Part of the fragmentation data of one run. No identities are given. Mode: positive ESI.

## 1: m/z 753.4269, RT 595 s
mz:135.0020 ab:3,
mz:200.9558 ab:3,
mz:216.9237 ab:9,
mz:218.9192 ab:8,
mz:226.9551 ab:17,
mz:410.8661 ab:5,
mz:492.2795 ab:2,
mz:494.2849 ab:4,
mz:495.2859 ab:3,
mz:553.2677 ab:2,
mz:685.1651 ab:3,
mz:685.4356 ab:100,
mz:686.2847 ab:3,
mz:686.4329 ab:44,
mz:687.3758 ab:6,
mz:687.4455 ab:11,
mz:687.5356 ab:2,
mz:703.4578 ab:3

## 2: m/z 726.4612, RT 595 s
mz:685.4328 ab:100,
mz:686.4364 ab:44,
mz:687.4398 ab:10

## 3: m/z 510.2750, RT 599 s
mz:142.9450 ab:6,
mz:185.1234 ab:5,
mz:283.2640 ab:6,
mz:311.2937 ab:5,
mz:443.2129 ab:5,
mz:508.2344 ab:7,
mz:508.2640 ab:11,
mz:510.2821 ab:100

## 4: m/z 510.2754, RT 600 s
mz:106.0229 ab:4,
mz:236.9250 ab:4,
mz:256.2589 ab:5,
mz:362.3214 ab:4,
mz:508.2651 ab:5,
mz:510.2789 ab:100

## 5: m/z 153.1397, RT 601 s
mz:96.0798 ab:6,
mz:97.0759 ab:4,
mz:98.0798 ab:3,
mz:111.0916 ab:7,
mz:125.1078 ab:9,
mz:153.1393 ab:100

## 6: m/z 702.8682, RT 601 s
mz:124.9984 ab:3,
mz:158.9507 ab:6,
mz:158.9689 ab:15,
mz:184.0743 ab:86,
mz:185.0774 ab:7,
mz:200.9518 ab:3,
mz:216.9206 ab:3,
mz:226.9534 ab:100,
mz:227.9528 ab:5,
mz:294.9408 ab:14,
mz:304.1544 ab:2,
mz:362.8542 ab:4,
mz:362.9256 ab:20,
mz:363.8966 ab:3,
mz:421.2361 ab:3,
mz:430.9222 ab:4,
mz:510.2810 ab:5,
mz:700.6056 ab:3

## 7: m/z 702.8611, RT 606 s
mz:104.1129 ab:3,
mz:142.9469 ab:3,
mz:158.9639 ab:30,
mz:176.0660 ab:4,
mz:184.0725 ab:69,
mz:185.0781 ab:6,
mz:216.9151 ab:4,
mz:226.9510 ab:100,
mz:227.9297 ab:3,
mz:227.9541 ab:9,
mz:294.9463 ab:4,
mz:362.8959 ab:5,
mz:362.9383 ab:7,
mz:510.2714 ab:4,
mz:511.2140 ab:3,
mz:636.2178 ab:3,
mz:637.2269 ab:4,
mz:699.5581 ab:3

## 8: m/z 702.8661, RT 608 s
mz:98.9740 ab:3,
mz:135.0111 ab:3,
mz:158.9634 ab:29,
mz:184.0718 ab:64,
mz:185.0703 ab:5,
mz:200.9563 ab:4,
mz:216.9244 ab:5,
mz:226.9498 ab:100,
mz:227.9429 ab:5,
mz:228.9579 ab:3,
mz:294.9378 ab:6,
mz:335.2061 ab:3,
mz:362.9213 ab:12,
mz:495.2710 ab:4,
mz:508.2553 ab:3,
mz:510.2358 ab:4,
mz:510.2854 ab:5,
mz:700.6124 ab:4

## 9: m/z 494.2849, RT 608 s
mz:158.9664 ab:61,
mz:190.0853 ab:54,
mz:226.9514 ab:100,
mz:334.7677 ab:56,
mz:423.2352 ab:55,
mz:431.0069 ab:58,
mz:492.2690 ab:65

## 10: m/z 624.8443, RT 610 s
mz:158.9623 ab:22,
mz:200.9524 ab:5,
mz:216.9235 ab:40,
mz:218.9163 ab:13,
mz:226.9529 ab:49,
mz:227.9490 ab:4,
mz:351.9622 ab:5,
mz:373.9523 ab:4,
mz:393.9793 ab:4,
mz:421.2352 ab:15,
mz:456.9857 ab:6,
mz:478.0002 ab:6,
mz:510.2789 ab:14,
mz:540.0115 ab:10,
mz:557.9940 ab:6,
mz:621.8954 ab:8,
mz:622.0311 ab:100,
mz:623.0247 ab:25

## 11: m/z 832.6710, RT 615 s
mz:146.9753 ab:10,
mz:158.9570 ab:8,
mz:200.9408 ab:12,
mz:216.9333 ab:7,
mz:218.9191 ab:17,
mz:226.9523 ab:41,
mz:270.9654 ab:7,
mz:354.8910 ab:7,
mz:362.9230 ab:7,
mz:494.2409 ab:7,
mz:494.2950 ab:32,
mz:516.2454 ab:5,
mz:583.8778 ab:6,
mz:630.2643 ab:13,
mz:829.5955 ab:8,
mz:832.6729 ab:100

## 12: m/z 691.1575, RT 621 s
mz:158.9325 ab:8,
mz:158.9561 ab:12,
mz:216.9222 ab:22,
mz:226.9484 ab:39,
mz:319.2106 ab:6,
mz:321.2273 ab:8,
mz:354.9008 ab:6,
mz:361.0294 ab:8,
mz:421.1878 ab:8,
mz:421.2328 ab:21,
mz:494.2693 ab:11,
mz:495.2461 ab:9,
mz:510.2832 ab:7,
mz:688.5605 ab:6,
mz:689.0037 ab:7,
mz:689.0432 ab:18,
mz:689.1602 ab:100,
mz:691.1547 ab:42

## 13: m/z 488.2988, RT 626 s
mz:146.0998 ab:5,
mz:158.9643 ab:23,
mz:213.0031 ab:5,
mz:216.9213 ab:15,
mz:222.0685 ab:4,
mz:226.9576 ab:13,
mz:285.9672 ab:4,
mz:321.1491 ab:10,
mz:413.2651 ab:11,
mz:414.2705 ab:6,
mz:421.2209 ab:23,
mz:422.2398 ab:5,
mz:452.2636 ab:5,
mz:470.2888 ab:16,
mz:471.2932 ab:7,
mz:486.2769 ab:7,
mz:488.2930 ab:100

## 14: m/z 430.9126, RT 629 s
mz:158.9651 ab:100,
mz:226.9014 ab:5,
mz:226.9547 ab:34,
mz:429.2206 ab:5,
mz:429.3161 ab:10

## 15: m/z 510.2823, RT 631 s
mz:198.9971 ab:5,
mz:257.2900 ab:5,
mz:263.2778 ab:6,
mz:284.2863 ab:6,
mz:508.2778 ab:11,
mz:510.2792 ab:100

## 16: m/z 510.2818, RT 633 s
mz:256.2373 ab:5,
mz:256.2637 ab:6,
mz:274.2284 ab:6,
mz:283.2238 ab:5,
mz:284.2059 ab:5,
mz:508.2450 ab:17,
mz:510.2780 ab:100

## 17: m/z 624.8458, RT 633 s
mz:158.9610 ab:7,
mz:216.9224 ab:12,
mz:226.9522 ab:6,
mz:236.9272 ab:4,
mz:274.9328 ab:5,
mz:329.9172 ab:4,
mz:352.9319 ab:5,
mz:373.9611 ab:6,
mz:455.9954 ab:7,
mz:475.9937 ab:11,
mz:477.9930 ab:16,
mz:510.2869 ab:7,
mz:539.9944 ab:18,
mz:540.9863 ab:5,
mz:558.0076 ab:4,
mz:621.9247 ab:11,
mz:622.0287 ab:100,
mz:623.0352 ab:26

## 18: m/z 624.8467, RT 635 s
mz:158.9635 ab:20,
mz:216.9256 ab:19,
mz:226.9535 ab:20,
mz:311.2917 ab:6,
mz:393.9567 ab:6,
mz:395.9705 ab:5,
mz:414.9726 ab:5,
mz:415.9795 ab:7,
mz:416.9524 ab:6,
mz:421.2174 ab:5,
mz:455.9893 ab:6,
mz:475.9812 ab:7,
mz:477.9690 ab:6,
mz:477.9938 ab:7,
mz:510.2657 ab:10,
mz:540.0013 ab:19,
mz:622.0353 ab:100,
mz:623.0363 ab:23

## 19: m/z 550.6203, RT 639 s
mz:216.9288 ab:8,
mz:266.2711 ab:8,
mz:276.9836 ab:5,
mz:282.2773 ab:5,
mz:296.2896 ab:6,
mz:296.3354 ab:7,
mz:326.2229 ab:5,
mz:494.2806 ab:8,
mz:550.6233 ab:100

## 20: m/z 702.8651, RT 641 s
mz:158.9071 ab:5,
mz:158.9625 ab:34,
mz:184.0751 ab:50,
mz:226.9501 ab:100,
mz:227.9566 ab:8,
mz:362.8940 ab:5,
mz:362.9319 ab:8,
mz:421.2298 ab:7,
mz:430.8933 ab:7,
mz:461.9011 ab:5,
mz:636.2165 ab:6

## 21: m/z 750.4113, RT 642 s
mz:125.0078 ab:6,
mz:135.0076 ab:10,
mz:197.9781 ab:6,
mz:200.9489 ab:7,
mz:216.9288 ab:10,
mz:218.9213 ab:6,
mz:226.9489 ab:13,
mz:270.9435 ab:6,
mz:270.9718 ab:8,
mz:300.1322 ab:7,
mz:686.6592 ab:10,
mz:709.2079 ab:10,
mz:709.3066 ab:24,
mz:709.3845 ab:100,
mz:710.3845 ab:41,
mz:711.3818 ab:61,
mz:712.3871 ab:27,
mz:746.6671 ab:8

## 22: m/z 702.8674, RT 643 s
mz:158.9651 ab:20,
mz:184.0719 ab:54,
mz:185.0799 ab:5,
mz:226.9505 ab:100,
mz:227.9513 ab:6,
mz:293.1870 ab:4,
mz:294.9340 ab:17,
mz:362.9283 ab:9,
mz:421.2283 ab:4,
mz:430.9127 ab:8,
mz:495.2607 ab:5,
mz:662.3291 ab:4

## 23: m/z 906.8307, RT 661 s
mz:158.9647 ab:20,
mz:174.9552 ab:7,
mz:226.9504 ab:100,
mz:294.9308 ab:16,
mz:362.9256 ab:46,
mz:363.9171 ab:5,
mz:416.8768 ab:5,
mz:430.9092 ab:25,
mz:498.8871 ab:6,
mz:510.2886 ab:9,
mz:636.2180 ab:7,
mz:769.4677 ab:5,
mz:835.6729 ab:7,
mz:837.6569 ab:6

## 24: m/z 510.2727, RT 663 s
mz:170.9687 ab:7,
mz:222.9902 ab:4,
mz:283.2653 ab:6,
mz:373.2459 ab:5,
mz:374.2316 ab:6,
mz:399.3161 ab:4,
mz:508.2633 ab:17,
mz:510.2774 ab:100

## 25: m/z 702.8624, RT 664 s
mz:158.9655 ab:26,
mz:184.0733 ab:13,
mz:226.9506 ab:100,
mz:294.9048 ab:3,
mz:294.9408 ab:4,
mz:362.9243 ab:6,
mz:430.9160 ab:2

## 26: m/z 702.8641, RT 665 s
mz:158.9658 ab:32,
mz:159.9718 ab:2,
mz:184.0730 ab:15,
mz:226.9523 ab:100,
mz:227.9539 ab:4,
mz:294.9344 ab:6,
mz:362.9088 ab:3,
mz:362.9355 ab:6,
mz:430.9172 ab:3,
mz:510.2780 ab:2

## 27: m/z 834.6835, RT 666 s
mz:158.9650 ab:8,
mz:200.9377 ab:6,
mz:216.9238 ab:10,
mz:226.9487 ab:87,
mz:294.9405 ab:20,
mz:295.9044 ab:5,
mz:362.8366 ab:5,
mz:362.9275 ab:33,
mz:421.1997 ab:8,
mz:430.8648 ab:6,
mz:430.9125 ab:17,
mz:494.2740 ab:20,
mz:495.2710 ab:8,
mz:510.2952 ab:6,
mz:630.2518 ab:14,
mz:631.2714 ab:6,
mz:831.2669 ab:6,
mz:834.6873 ab:100

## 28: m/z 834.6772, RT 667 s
mz:175.1471 ab:5,
mz:216.9147 ab:5,
mz:218.9291 ab:5,
mz:226.9129 ab:7,
mz:226.9508 ab:100,
mz:227.9441 ab:5,
mz:270.9674 ab:6,
mz:294.8895 ab:8,
mz:362.8834 ab:6,
mz:362.9267 ab:20,
mz:425.1327 ab:5,
mz:430.9072 ab:18,
mz:494.2104 ab:5,
mz:494.2762 ab:15,
mz:495.2911 ab:7,
mz:496.2832 ab:5,
mz:630.2485 ab:7,
mz:834.6785 ab:80

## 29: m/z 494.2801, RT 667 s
mz:134.9896 ab:7,
mz:158.9618 ab:9,
mz:176.0678 ab:6,
mz:222.9510 ab:6,
mz:494.2802 ab:100

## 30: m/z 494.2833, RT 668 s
mz:158.9630 ab:9,
mz:221.0143 ab:6,
mz:226.9519 ab:8,
mz:451.2438 ab:8,
mz:494.2842 ab:100

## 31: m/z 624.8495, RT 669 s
mz:125.9939 ab:3,
mz:158.9586 ab:5,
mz:216.9256 ab:15,
mz:218.9192 ab:4,
mz:226.9507 ab:19,
mz:228.9559 ab:4,
mz:321.1388 ab:4,
mz:352.8905 ab:4,
mz:421.2218 ab:8,
mz:422.2408 ab:4,
mz:477.9860 ab:4,
mz:510.2832 ab:17,
mz:511.2963 ab:6,
mz:540.0159 ab:13,
mz:621.9025 ab:4,
mz:622.0316 ab:100,
mz:622.9983 ab:11,
mz:623.0394 ab:13

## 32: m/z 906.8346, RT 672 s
mz:146.9832 ab:4,
mz:158.9638 ab:15,
mz:226.9513 ab:100,
mz:227.9570 ab:4,
mz:270.9643 ab:4,
mz:294.9376 ab:15,
mz:362.9247 ab:28,
mz:363.9191 ab:4,
mz:421.2444 ab:3,
mz:430.9149 ab:32,
mz:431.8996 ab:4,
mz:495.2870 ab:5,
mz:498.8628 ab:5,
mz:498.9070 ab:13,
mz:834.6633 ab:4,
mz:835.4961 ab:3,
mz:835.6907 ab:11,
mz:836.7051 ab:5

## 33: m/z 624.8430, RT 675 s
mz:135.0060 ab:4,
mz:158.9346 ab:3,
mz:158.9636 ab:8,
mz:159.9774 ab:4,
mz:216.9202 ab:11,
mz:218.9223 ab:6,
mz:226.9509 ab:24,
mz:282.9834 ab:4,
mz:294.9458 ab:5,
mz:421.2270 ab:10,
mz:510.2843 ab:20,
mz:511.2632 ab:4,
mz:540.0203 ab:5,
mz:579.2809 ab:4,
mz:604.6509 ab:5,
mz:621.9147 ab:4,
mz:622.0287 ab:100,
mz:623.0297 ab:22

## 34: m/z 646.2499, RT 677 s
mz:135.0054 ab:18,
mz:139.0652 ab:5,
mz:158.9611 ab:9,
mz:164.9837 ab:5,
mz:262.2470 ab:7,
mz:294.9348 ab:6,
mz:306.9042 ab:6,
mz:421.2293 ab:5,
mz:508.2734 ab:7,
mz:510.2051 ab:12,
mz:510.2778 ab:100,
mz:511.2752 ab:10,
mz:644.4114 ab:5

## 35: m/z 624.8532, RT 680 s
mz:148.9985 ab:4,
mz:158.9653 ab:9,
mz:200.9462 ab:6,
mz:216.9220 ab:12,
mz:218.9169 ab:10,
mz:226.9499 ab:30,
mz:286.9874 ab:4,
mz:352.8626 ab:7,
mz:420.8652 ab:6,
mz:421.2376 ab:13,
mz:455.9790 ab:4,
mz:477.9738 ab:6,
mz:510.1809 ab:4,
mz:510.2784 ab:26,
mz:511.2650 ab:8,
mz:540.0073 ab:7,
mz:622.0272 ab:100,
mz:623.0297 ab:16

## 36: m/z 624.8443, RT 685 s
mz:158.9671 ab:11,
mz:200.9561 ab:7,
mz:216.9230 ab:14,
mz:218.9160 ab:9,
mz:226.9520 ab:26,
mz:270.9688 ab:6,
mz:284.9997 ab:5,
mz:286.9910 ab:11,
mz:352.8945 ab:7,
mz:421.2168 ab:15,
mz:510.2769 ab:27,
mz:511.2877 ab:12,
mz:540.0134 ab:16,
mz:578.3126 ab:6,
mz:621.8807 ab:5,
mz:621.9551 ab:17,
mz:622.0255 ab:100,
mz:623.0239 ab:20

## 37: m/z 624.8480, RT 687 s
mz:135.0027 ab:8,
mz:149.0156 ab:5,
mz:158.9642 ab:28,
mz:200.9423 ab:5,
mz:216.9228 ab:23,
mz:226.9201 ab:5,
mz:226.9550 ab:37,
mz:353.2166 ab:5,
mz:421.2271 ab:15,
mz:477.9658 ab:10,
mz:494.3011 ab:5,
mz:510.2788 ab:17,
mz:511.1895 ab:6,
mz:540.0159 ab:14,
mz:621.8632 ab:5,
mz:621.9366 ab:17,
mz:622.0282 ab:100,
mz:623.0311 ab:23

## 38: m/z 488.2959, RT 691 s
mz:146.9810 ab:9,
mz:154.9140 ab:6,
mz:158.9542 ab:5,
mz:216.9183 ab:10,
mz:217.0750 ab:5,
mz:221.0546 ab:8,
mz:226.9554 ab:7,
mz:286.9935 ab:5,
mz:321.1252 ab:10,
mz:351.1253 ab:5,
mz:413.2287 ab:4,
mz:413.2699 ab:6,
mz:421.2186 ab:13,
mz:470.2549 ab:5,
mz:470.3052 ab:5,
mz:486.2800 ab:8,
mz:486.5034 ab:4,
mz:488.2910 ab:100

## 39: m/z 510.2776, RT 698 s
mz:158.9662 ab:9,
mz:232.0551 ab:7,
mz:375.2311 ab:7,
mz:414.2998 ab:5,
mz:490.2421 ab:5,
mz:508.2630 ab:13,
mz:510.2758 ab:100

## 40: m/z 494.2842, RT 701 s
mz:357.0831 ab:5,
mz:357.1569 ab:7,
mz:423.2449 ab:11,
mz:492.2575 ab:12,
mz:494.2830 ab:100

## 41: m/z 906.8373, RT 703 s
mz:158.9664 ab:7,
mz:226.9518 ab:100,
mz:227.9499 ab:3,
mz:228.9651 ab:2,
mz:294.9361 ab:9,
mz:362.9261 ab:29,
mz:430.9121 ab:24,
mz:495.2552 ab:2,
mz:498.9013 ab:9,
mz:499.8893 ab:2,
mz:510.2894 ab:3,
mz:566.8611 ab:3,
mz:634.8815 ab:3

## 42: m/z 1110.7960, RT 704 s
mz:158.9648 ab:13,
mz:226.8844 ab:7,
mz:226.9519 ab:100,
mz:227.9593 ab:9,
mz:270.9695 ab:11,
mz:294.9374 ab:23,
mz:362.9259 ab:39,
mz:363.9124 ab:10,
mz:430.8586 ab:17,
mz:430.9110 ab:55,
mz:431.9089 ab:12,
mz:437.1678 ab:6,
mz:498.7032 ab:8,
mz:498.9049 ab:34,
mz:566.8929 ab:22,
mz:634.8751 ab:23,
mz:702.8469 ab:12,
mz:906.7394 ab:7

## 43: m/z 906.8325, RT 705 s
mz:158.9606 ab:8,
mz:200.9486 ab:2,
mz:226.9538 ab:100,
mz:227.9635 ab:4,
mz:270.9830 ab:3,
mz:294.9032 ab:3,
mz:294.9384 ab:12,
mz:298.0260 ab:2,
mz:362.9280 ab:28,
mz:363.9009 ab:3,
mz:421.2282 ab:2,
mz:430.9059 ab:24,
mz:432.9199 ab:3,
mz:494.2862 ab:2,
mz:498.9077 ab:6,
mz:510.2852 ab:4,
mz:566.8550 ab:4

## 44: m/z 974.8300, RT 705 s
mz:135.0050 ab:3,
mz:158.9647 ab:8,
mz:226.9523 ab:100,
mz:228.9557 ab:3,
mz:256.9528 ab:3,
mz:294.9398 ab:11,
mz:362.9261 ab:31,
mz:363.9274 ab:6,
mz:422.2331 ab:3,
mz:430.9128 ab:37,
mz:431.9352 ab:5,
mz:432.9522 ab:3,
mz:495.2906 ab:3,
mz:498.8292 ab:3,
mz:498.9029 ab:11,
mz:510.2832 ab:3,
mz:566.8785 ab:6,
mz:630.2576 ab:3

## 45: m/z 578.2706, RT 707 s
mz:158.9655 ab:6,
mz:238.9377 ab:5,
mz:301.1391 ab:6,
mz:508.2668 ab:20,
mz:509.2628 ab:10,
mz:510.2852 ab:100,
mz:511.2313 ab:9,
mz:511.2888 ab:34,
mz:512.2800 ab:9,
mz:513.3135 ab:6,
mz:576.5401 ab:5

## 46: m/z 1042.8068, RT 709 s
mz:158.9638 ab:10,
mz:200.9440 ab:8,
mz:226.9072 ab:12,
mz:226.9463 ab:100,
mz:270.9768 ab:5,
mz:294.9334 ab:10,
mz:327.2275 ab:7,
mz:362.9142 ab:42,
mz:363.9204 ab:10,
mz:430.9093 ab:62,
mz:434.9954 ab:5,
mz:498.9062 ab:29,
mz:566.8832 ab:21,
mz:634.8168 ab:6,
mz:634.8551 ab:15,
mz:702.8286 ab:8,
mz:702.8964 ab:8,
mz:907.7439 ab:6

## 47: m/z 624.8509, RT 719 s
mz:134.9992 ab:10,
mz:158.9666 ab:15,
mz:200.9488 ab:8,
mz:216.9217 ab:22,
mz:218.9133 ab:9,
mz:226.9517 ab:42,
mz:304.2679 ab:5,
mz:351.0023 ab:5,
mz:421.1911 ab:8,
mz:421.2339 ab:22,
mz:510.2163 ab:11,
mz:510.2791 ab:24,
mz:511.2870 ab:5,
mz:539.9666 ab:8,
mz:540.0092 ab:6,
mz:621.8629 ab:6,
mz:622.0315 ab:100,
mz:623.0322 ab:21

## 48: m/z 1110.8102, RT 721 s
mz:158.9336 ab:6,
mz:226.9493 ab:100,
mz:294.8967 ab:7,
mz:294.9408 ab:7,
mz:295.9440 ab:9,
mz:298.9941 ab:5,
mz:362.9246 ab:42,
mz:430.9143 ab:91,
mz:431.9217 ab:12,
mz:437.1961 ab:7,
mz:498.9097 ab:27,
mz:566.8950 ab:24,
mz:634.8733 ab:14,
mz:702.8618 ab:14,
mz:770.8154 ab:6,
mz:776.9582 ab:6,
mz:838.8422 ab:6,
mz:906.8267 ab:7

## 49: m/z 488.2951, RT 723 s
mz:121.0545 ab:5,
mz:135.0021 ab:5,
mz:158.9649 ab:27,
mz:203.0386 ab:5,
mz:216.9236 ab:19,
mz:221.0588 ab:8,
mz:226.9503 ab:8,
mz:321.1417 ab:5,
mz:322.1611 ab:6,
mz:413.2711 ab:14,
mz:421.2004 ab:13,
mz:421.2360 ab:20,
mz:422.2250 ab:10,
mz:470.2815 ab:8,
mz:471.1816 ab:5,
mz:472.2950 ab:9,
mz:486.2815 ab:8,
mz:488.2926 ab:100

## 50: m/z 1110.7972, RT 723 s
mz:158.9604 ab:21,
mz:226.9495 ab:100,
mz:227.9389 ab:11,
mz:270.9608 ab:8,
mz:270.9810 ab:13,
mz:294.9392 ab:25,
mz:362.9243 ab:59,
mz:430.9136 ab:81,
mz:431.9184 ab:13,
mz:494.2736 ab:9,
mz:498.9007 ab:35,
mz:566.8509 ab:12,
mz:566.8914 ab:36,
mz:634.8484 ab:19,
mz:634.8872 ab:18,
mz:702.8611 ab:12,
mz:770.8182 ab:12,
mz:838.8260 ab:10

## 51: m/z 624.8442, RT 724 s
mz:158.9636 ab:22,
mz:200.9493 ab:8,
mz:216.9254 ab:32,
mz:218.9213 ab:5,
mz:226.9518 ab:29,
mz:264.2680 ab:5,
mz:311.2895 ab:5,
mz:393.9571 ab:9,
mz:421.1952 ab:5,
mz:455.9966 ab:6,
mz:475.9927 ab:6,
mz:477.9923 ab:5,
mz:478.9976 ab:6,
mz:510.2761 ab:17,
mz:540.0042 ab:19,
mz:558.0237 ab:7,
mz:622.0230 ab:100,
mz:623.0328 ab:11

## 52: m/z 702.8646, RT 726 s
mz:158.9633 ab:29,
mz:184.0742 ab:50,
mz:185.0834 ab:2,
mz:200.9555 ab:3,
mz:226.9510 ab:100,
mz:227.9573 ab:4,
mz:228.9601 ab:2,
mz:294.9308 ab:7,
mz:362.9247 ab:5,
mz:430.9004 ab:3

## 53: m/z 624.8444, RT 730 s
mz:158.9659 ab:19,
mz:200.9541 ab:21,
mz:216.8956 ab:6,
mz:216.9254 ab:22,
mz:218.9128 ab:9,
mz:226.9517 ab:27,
mz:393.9726 ab:8,
mz:455.9982 ab:5,
mz:477.9981 ab:10,
mz:510.2755 ab:7,
mz:511.2929 ab:5,
mz:540.0056 ab:14,
mz:558.0226 ab:5,
mz:558.2465 ab:5,
mz:560.2527 ab:13,
mz:621.9012 ab:5,
mz:622.0309 ab:100,
mz:623.0399 ab:22

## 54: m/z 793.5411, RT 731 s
mz:146.9778 ab:19,
mz:158.9669 ab:11,
mz:184.0750 ab:15,
mz:226.9483 ab:42,
mz:317.9067 ab:11,
mz:362.9357 ab:8,
mz:385.8952 ab:8,
mz:542.4885 ab:100,
mz:543.4853 ab:53,
mz:544.4985 ab:11,
mz:666.3969 ab:17,
mz:666.4815 ab:94,
mz:667.4028 ab:8,
mz:667.4797 ab:36,
mz:668.4688 ab:9,
mz:725.5480 ab:71,
mz:726.5546 ab:42,
mz:727.5626 ab:22

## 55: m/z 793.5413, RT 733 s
mz:146.9832 ab:26,
mz:158.9635 ab:19,
mz:184.0752 ab:12,
mz:200.9516 ab:25,
mz:226.9512 ab:71,
mz:317.9011 ab:14,
mz:336.9215 ab:21,
mz:404.9134 ab:11,
mz:430.9100 ab:15,
mz:472.8984 ab:10,
mz:542.4874 ab:91,
mz:543.4923 ab:37,
mz:666.4813 ab:100,
mz:667.4756 ab:25,
mz:725.4948 ab:18,
mz:725.5491 ab:79,
mz:726.5516 ab:31,
mz:727.5661 ab:11

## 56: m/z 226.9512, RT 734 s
mz:117.9723 ab:4,
mz:140.9821 ab:5,
mz:146.9705 ab:5,
mz:162.9666 ab:21,
mz:162.9950 ab:100,
mz:164.0052 ab:6,
mz:164.9930 ab:37,
mz:172.9903 ab:11,
mz:174.9899 ab:9

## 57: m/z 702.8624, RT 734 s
mz:158.9645 ab:21,
mz:184.0729 ab:79,
mz:185.0755 ab:5,
mz:226.9508 ab:100,
mz:227.9553 ab:4,
mz:294.9381 ab:5,
mz:362.9202 ab:10,
mz:430.9117 ab:5

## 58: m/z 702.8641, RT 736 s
mz:158.9635 ab:23,
mz:184.0730 ab:86,
mz:185.0786 ab:5,
mz:200.9552 ab:2,
mz:226.9514 ab:100,
mz:227.9509 ab:3,
mz:294.9403 ab:4,
mz:362.9265 ab:11,
mz:430.9095 ab:4

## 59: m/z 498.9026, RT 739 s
mz:121.1020 ab:3,
mz:158.9648 ab:100,
mz:184.0739 ab:18,
mz:185.0690 ab:7,
mz:186.0735 ab:4,
mz:226.8987 ab:5,
mz:226.9532 ab:65,
mz:252.8775 ab:3,
mz:418.2474 ab:3,
mz:497.2172 ab:3

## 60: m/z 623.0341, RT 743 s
mz:288.9307 ab:9,
mz:331.9532 ab:10,
mz:333.9455 ab:8,
mz:351.9571 ab:11,
mz:373.9511 ab:9,
mz:393.9668 ab:30,
mz:413.9728 ab:14,
mz:415.9684 ab:18,
mz:455.9828 ab:27,
mz:457.9639 ab:8,
mz:475.9988 ab:23,
mz:477.9889 ab:39,
mz:539.8977 ab:8,
mz:540.0049 ab:100,
mz:540.9882 ab:12,
mz:541.0153 ab:14,
mz:558.0117 ab:40,
mz:623.0275 ab:90

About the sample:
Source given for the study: animalia
Mass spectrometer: maXis
Preparation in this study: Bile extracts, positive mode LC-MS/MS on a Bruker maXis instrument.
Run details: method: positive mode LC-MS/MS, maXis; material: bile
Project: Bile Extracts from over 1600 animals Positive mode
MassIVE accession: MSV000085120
